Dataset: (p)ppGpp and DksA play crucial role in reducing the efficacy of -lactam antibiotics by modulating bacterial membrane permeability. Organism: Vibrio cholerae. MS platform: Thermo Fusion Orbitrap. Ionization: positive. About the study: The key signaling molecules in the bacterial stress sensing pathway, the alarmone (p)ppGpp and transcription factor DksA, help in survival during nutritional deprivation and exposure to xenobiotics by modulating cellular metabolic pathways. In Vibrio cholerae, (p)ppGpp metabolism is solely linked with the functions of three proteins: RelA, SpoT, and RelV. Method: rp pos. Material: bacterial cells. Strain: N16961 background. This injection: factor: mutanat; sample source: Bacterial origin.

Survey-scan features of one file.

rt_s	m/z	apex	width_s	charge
339	332.1817	2.3e4	9	-
339	295.1289	2.2e4	7	-
339	196.0039	2.1e4	13	-
339	376.1715	2.1e4	9	-
339	165.0910	1.7e4	30	-
339	517.2771	1.1e4	9	-
339	163.1118	4.4e3	13	-
341	439.2189	2.7e4	5	-
341	171.0628	1.5e4	21	-
341	288.1555	1.4e4	7	-
341	203.0163	7.8e3	172	-
341	356.0695	5.2e3	44	-
341	195.1225	5.1e3	9	-
341	171.1744	3.9e3	29	-
341	118.0945	3.8e3	25	-
343	390.1871	2.4e4	5	-
343	334.1973	5.3e3	9	-
343	126.0551	5.1e3	71	-
343	125.1326	4.7e3	37	-
343	152.0165	3.2e3	9	-
345	505.2405	4.3e4	7	-
345	153.0339	1.8e4	183	-
345	185.0807	8.1e3	16	-
345	256.0929	7.0e3	9	-
345	155.0703	5.1e3	87	-
345	235.2462	3.8e3	20	-
345	81.0172	3.4e3	14	-
346	792.0806	3.3e4	9	-
346	529.2657	2.2e4	11	3
346	531.2774	1.3e4	7	-
346	130.9652	1.2e4	64	-
346	269.2115	1.2e4	472	-
346	100.1122	5.8e3	18	-
346	409.1721	5.8e3	9	-
346	505.2295	5.3e3	9	-
348	417.2346	2.2e4	7	-
348	141.0910	1.2e4	27	-
348	518.7625	1.2e4	7	-
348	502.2985	1.2e4	7	-
348	588.2987	9.9e3	7	-
